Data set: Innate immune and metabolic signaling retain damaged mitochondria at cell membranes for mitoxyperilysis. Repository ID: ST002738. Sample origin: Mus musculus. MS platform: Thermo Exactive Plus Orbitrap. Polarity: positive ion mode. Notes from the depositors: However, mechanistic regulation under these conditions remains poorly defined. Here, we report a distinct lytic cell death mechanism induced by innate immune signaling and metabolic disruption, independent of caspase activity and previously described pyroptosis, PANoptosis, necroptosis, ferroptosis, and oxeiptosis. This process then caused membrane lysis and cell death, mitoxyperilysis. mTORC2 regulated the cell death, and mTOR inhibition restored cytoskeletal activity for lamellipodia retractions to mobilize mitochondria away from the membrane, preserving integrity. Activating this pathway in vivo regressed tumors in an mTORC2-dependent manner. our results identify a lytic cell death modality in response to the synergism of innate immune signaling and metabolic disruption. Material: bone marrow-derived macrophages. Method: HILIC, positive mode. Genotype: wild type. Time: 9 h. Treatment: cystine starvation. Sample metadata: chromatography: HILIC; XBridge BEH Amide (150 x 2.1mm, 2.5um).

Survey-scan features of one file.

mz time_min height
190.0530 14.25 2.5e5
164.1390 14.25 2.4e5
716.0582 14.25 2.4e5
198.2089 14.25 2.3e5
219.0470 14.25 2.2e5
238.0610 14.25 2.2e5
89.1072 14.25 2.1e5
120.0457 14.29 8.5e5
120.1149 14.29 7.4e5
118.0862 14.29 7.2e5
120.0944 14.29 5.0e5
90.0630 14.29 4.6e5
166.1079 14.29 4.4e5
176.0375 14.29 3.8e5
320.1265 14.29 3.3e5
800.9649 14.29 3.3e5
140.0018 14.29 3.0e5
165.1386 14.29 2.8e5
160.0427 14.29 2.6e5
123.0803 14.29 2.5e5
367.1319 14.29 2.3e5
147.0763 14.29 2.2e5
134.1174 14.33 8.6e5
814.9816 14.33 7.8e5
147.0106 14.33 4.9e5
773.9416 14.33 4.8e5
841.9401 14.33 4.1e5
391.0726 14.33 3.1e5
802.9767 14.33 3.0e5
127.0977 14.33 2.8e5
269.0948 14.33 2.7e5
828.9328 14.33 2.6e5
166.0628 14.33 2.4e5
387.0757 14.33 2.1e5
209.0918 14.37 2.5e6
292.1019 14.37 1.8e6
263.1384 14.37 1.3e6
433.2471 14.37 1.2e6
192.0655 14.37 1.0e6
132.1413 14.37 6.7e5
389.0761 14.37 6.5e5
678.9007 14.37 6.2e5
132.0851 14.37 4.1e5
86.1172 14.37 4.1e5
253.0282 14.37 3.7e5
157.0130 14.37 3.7e5
353.0994 14.37 3.0e5
309.1258 14.37 2.5e5
787.9571 14.37 2.4e5
274.0915 14.41 3.1e6
759.9265 14.41 2.6e6
786.8869 14.41 1.5e6
302.2066 14.41 1.1e6
87.0934 14.41 9.9e5
132.0621 14.41 8.9e5
319.1155 14.41 8.3e5
86.0754 14.41 5.5e5
132.0611 14.41 5.3e5
154.0837 14.41 5.0e5
770.9170 14.41 4.5e5
751.4225 14.41 3.9e5
240.0080 14.41 3.8e5
520.5083 14.41 3.4e5
69.0699 14.41 3.3e5
262.0268 14.41 3.3e5
139.0025 14.41 3.0e5
270.0740 14.41 2.9e5
97.0647 14.41 2.9e5
778.9011 14.41 2.8e5
220.0021 14.41 2.6e5
373.2436 14.41 2.6e5
115.0753 14.41 2.5e5
84.0443 14.41 2.3e5
355.0921 14.44 2.4e6
133.0989 14.44 1.9e6
144.0655 14.44 1.6e6
357.0881 14.44 1.5e6
222.0969 14.44 1.4e6
353.0916 14.44 1.2e6
111.0916 14.44 1.0e6
126.0549 14.44 8.4e5
227.9906 14.44 8.3e5
168.0654 14.44 8.2e5
801.9734 14.44 7.8e5
85.0284 14.44 7.5e5
90.0549 14.44 5.9e5
269.0167 14.44 5.6e5
221.0006 14.44 5.2e5
294.2267 14.44 5.0e5
165.0213 14.44 3.9e5
369.1509 14.44 3.8e5
156.9839 14.44 3.7e5
289.0685 14.44 3.2e5
825.9735 14.44 3.2e5
334.1751 14.44 3.2e5
816.4876 14.44 2.7e5
81.0447 14.44 2.7e5
250.0610 14.44 2.5e5
246.0417 14.44 2.5e5
80.0494 14.44 2.4e5
364.1859 14.44 2.3e5
73.0648 14.44 2.3e5
842.9424 14.44 2.2e5
301.1436 14.48 2.7e6
259.1469 14.48 1.8e6
113.0475 14.48 7.0e5
229.2270 14.48 6.1e5
487.1776 14.48 4.4e5
100.0756 14.48 3.1e5
245.0894 14.48 3.0e5
245.0763 14.48 2.8e5
224.1126 14.48 2.6e5
117.1022 14.48 2.6e5
191.0483 14.48 2.1e5
84.9112 14.52 1.5e6
334.1124 14.52 1.1e6
282.0480 14.52 9.2e5
86.9086 14.52 6.5e5
356.9816 14.56 2.1e6
733.9941 14.56 1.7e6
362.9729 14.56 1.5e6
735.9913 14.56 1.5e6
731.9971 14.56 1.4e6
737.9885 14.56 8.4e5
197.9727 14.56 7.6e5
199.9697 14.56 7.2e5
411.9819 14.56 5.3e5
330.0577 14.56 5.0e5
739.9857 14.56 3.5e5
364.9699 14.56 3.4e5
415.9760 14.56 3.0e5
305.9756 14.56 3.0e5
466.9823 14.56 3.0e5
464.9852 14.56 2.7e5
409.9848 14.56 2.4e5
379.9080 14.60 2.3e6
381.9051 14.60 2.0e6
754.9224 14.60 1.8e6
756.9196 14.60 1.5e6
752.9252 14.60 1.4e6
377.9109 14.60 1.1e6
383.9023 14.60 9.5e5
758.9166 14.60 8.1e5
750.9280 14.60 6.6e5
91.9663 14.60 6.4e5
218.9018 14.60 3.8e5
760.9137 14.60 3.6e5
385.8995 14.60 2.9e5
93.9634 14.60 2.8e5
485.9148 14.60 2.4e5
372.0682 14.60 2.2e5
748.9311 14.60 2.1e5
796.7816 14.64 2.4e6
410.6222 14.64 2.3e6
775.8520 14.64 2.3e6
798.7788 14.64 2.2e6
486.5523 14.64 2.1e6
340.6844 14.64 2.0e6
412.6195 14.64 2.0e6
484.5551 14.64 2.0e6
817.7112 14.64 1.9e6
777.8492 14.64 1.9e6
794.7845 14.64 1.8e6
819.7085 14.64 1.6e6
773.8550 14.64 1.6e6
815.7143 14.64 1.5e6
400.8374 14.64 1.4e6
838.6395 14.64 1.4e6
800.7760 14.64 1.3e6
560.4844 14.64 1.3e6
488.5498 14.64 1.2e6
408.6250 14.64 1.2e6
840.6366 14.64 1.1e6
402.8345 14.64 1.1e6
779.8462 14.64 1.1e6
821.7057 14.64 1.1e6
414.6169 14.64 9.1e5
266.7524 14.64 9.0e5
562.4817 14.64 9.0e5
558.4871 14.64 8.8e5
792.7874 14.64 8.6e5
842.6340 14.64 8.6e5
771.8577 14.64 8.3e5
859.5691 14.64 8.3e5
482.5579 14.64 7.8e5
813.7170 14.64 7.5e5
861.5664 14.64 7.3e5
464.5598 14.64 6.9e5
398.8402 14.64 6.7e5
421.7667 14.64 6.4e5
802.7730 14.64 6.4e5
423.7639 14.64 6.2e5
634.4163 14.64 5.9e5
636.4137 14.64 5.7e5
404.8317 14.64 5.6e5
882.4961 14.64 5.6e5
490.5472 14.64 5.4e5
781.8434 14.64 4.8e5
564.4792 14.64 4.7e5
386.6326 14.64 4.6e5
632.4189 14.64 4.5e5
342.6820 14.64 4.2e5
425.7611 14.64 3.2e5
432.9113 14.64 2.8e5
508.8412 14.64 2.8e5
487.9118 14.64 2.8e5
419.7695 14.64 2.8e5
118.8889 14.64 2.7e5
540.4905 14.64 2.7e5
561.8436 14.64 2.6e5
441.1876 14.64 2.6e5
453.8407 14.64 2.5e5
455.8378 14.64 2.4e5
563.8407 14.64 2.3e5
614.4214 14.64 2.3e5
381.1665 14.64 2.3e5
241.8279 14.64 2.2e5
688.3534 14.64 2.1e5
836.6421 14.68 1.1e6
106.0862 14.68 1.0e6
388.6295 14.68 6.8e5
190.8232 14.68 6.6e5
462.5625 14.68 5.9e5
79.9896 14.68 5.9e5
823.7027 14.68 5.6e5
390.6266 14.68 5.0e5
538.4929 14.68 3.9e5
466.5575 14.68 3.7e5
434.9085 14.68 3.3e5
536.4956 14.68 3.3e5
460.5654 14.68 2.8e5
239.8310 14.68 2.5e5
612.4237 14.68 2.4e5
316.6944 14.68 2.3e5
392.6245 14.68 2.2e5
314.6968 14.72 5.9e5
312.7000 14.72 4.0e5
335.8853 14.72 2.4e5
259.1468 14.76 1.5e6
260.0525 14.76 1.1e6
322.0539 14.76 7.0e5
729.9999 14.76 6.3e5
413.9789 14.76 5.9e5
313.1208 14.76 5.8e5
170.0576 14.76 5.2e5
199.0011 14.76 4.7e5
297.9302 14.76 3.5e5
111.0202 14.76 3.0e5
299.9271 14.76 2.6e5
154.9901 14.76 2.6e5
174.0582 14.80 2.8e6
336.0522 14.80 2.3e6
248.0422 14.80 2.1e6
274.0915 14.80 2.1e6
221.9975 14.80 2.1e6
366.1384 14.80 2.0e6
177.0434 14.80 1.9e6
179.0404 14.80 1.9e6
265.0242 14.80 1.9e6
222.0969 14.80 1.7e6
713.0644 14.80 1.6e6
342.0433 14.80 1.5e6
263.0238 14.80 1.5e6
657.2332 14.80 1.5e6
711.0673 14.80 1.5e6
144.0654 14.80 1.4e6
715.0615 14.80 1.3e6
192.0687 14.80 1.3e6
136.0617 14.80 1.2e6
137.0457 14.80 1.1e6
168.0654 14.80 1.1e6
285.0463 14.80 1.1e6
122.0811 14.80 1.0e6
446.0529 14.80 9.9e5
444.0557 14.80 8.9e5
225.9933 14.80 8.6e5
133.0989 14.80 8.5e5
267.0199 14.80 8.2e5
110.0200 14.80 8.2e5
115.0865 14.80 8.0e5
709.0703 14.80 7.7e5
174.9532 14.80 7.5e5
292.1019 14.80 7.5e5
126.0549 14.80 7.3e5
717.0587 14.80 7.0e5
353.1155 14.80 6.9e5
287.0433 14.80 6.7e5
393.0495 14.80 6.7e5
448.0499 14.80 6.3e5
223.9947 14.80 5.9e5
115.0753 14.80 5.9e5
174.9565 14.80 5.9e5
87.0934 14.80 5.7e5
181.0374 14.80 5.6e5
227.9905 14.80 5.5e5
225.9951 14.80 4.7e5
99.5121 14.80 4.6e5
89.5067 14.80 4.3e5
240.7650 14.80 3.9e5
80.0494 14.80 3.5e5
442.0589 14.80 3.5e5
116.0818 14.80 3.3e5
184.9329 14.80 3.3e5
269.0168 14.80 3.1e5
300.1909 14.80 2.7e5
116.0705 14.80 2.4e5
130.9329 14.80 2.4e5
127.0389 14.80 2.2e5
131.9298 14.83 2.7e6
98.5120 14.83 1.6e6
133.9267 14.83 7.6e5
283.0492 14.83 7.1e5
85.0284 14.83 6.4e5
113.1072 14.83 5.7e5
133.9301 14.83 5.6e5
70.0651 14.83 5.1e5
157.9746 14.83 5.0e5
128.0705 14.83 4.0e5
253.0282 14.83 3.5e5
158.1538 14.83 3.1e5
136.0754 14.83 3.0e5
186.9299 14.83 2.9e5
149.9403 14.83 2.7e5
135.9256 14.83 2.7e5
159.9700 14.83 2.6e5
130.0499 14.83 2.5e5
135.9272 14.83 2.2e5
96.9217 14.87 1.6e6
113.9636 14.87 5.7e5
779.4809 14.91 2.4e6
80.9668 14.91 4.9e5
500.6069 14.91 3.2e5
498.6096 14.91 2.3e5
378.7281 14.95 9.6e5
80.9283 14.95 4.9e5
185.0873 14.95 2.3e5
209.0781 14.95 2.3e5
132.9871 14.95 2.1e5
112.1120 14.99 9.1e5
80.9672 15.03 4.1e5
185.1818 15.03 3.9e5
718.4902 15.06 4.0e5
724.4814 15.10 2.8e6
726.4785 15.10 2.1e6
319.1628 15.10 1.6e6
660.5323 15.10 8.4e5
259.1421 15.10 6.2e5
264.1008 15.10 5.9e5
225.2046 15.10 5.0e5
781.4404 15.10 3.8e5
202.0846 15.10 3.0e5
668.5205 15.14 2.9e6
662.5293 15.14 2.9e6
722.4842 15.14 2.6e6
720.4871 15.14 1.6e6
262.1053 15.14 1.4e6
612.5585 15.14 1.2e6
670.5177 15.14 1.2e6
243.0729 15.14 1.2e6
728.4754 15.14 1.2e6
80.9669 15.14 5.3e5
672.5147 15.14 5.0e5
245.0698 15.14 4.3e5
614.5555 15.14 3.7e5
168.1470 15.14 3.6e5
765.5068 15.14 2.6e5
260.8142 15.18 2.8e6
690.5670 15.18 2.6e6
686.5729 15.18 2.2e6
568.6600 15.18 2.1e6
692.5639 15.18 1.7e6
576.6482 15.18 1.6e6
750.5218 15.18 1.4e6
518.6903 15.18 1.3e6
802.4898 15.18 1.1e6
142.9004 15.18 1.1e6
202.8560 15.18 9.5e5
267.0709 15.18 5.7e5
694.5608 15.18 5.6e5
245.0892 15.18 4.4e5
262.8112 15.18 3.1e5
860.4475 15.18 3.0e5
812.4745 15.18 2.7e5
265.9985 15.18 2.6e5
652.6597 15.21 2.8e6
654.6567 15.21 2.7e6
712.6146 15.21 2.2e6
634.6062 15.21 2.2e6
342.8170 15.21 1.9e6
714.6117 15.21 1.7e6
770.5724 15.21 1.7e6
710.6175 15.21 1.7e6
206.8936 15.21 1.6e6
656.6537 15.21 1.6e6
772.5697 15.21 1.6e6
828.5319 15.21 1.4e6
830.5290 15.21 1.2e6
768.5756 15.21 1.2e6
460.7314 15.21 9.5e5
650.6626 15.21 9.4e5
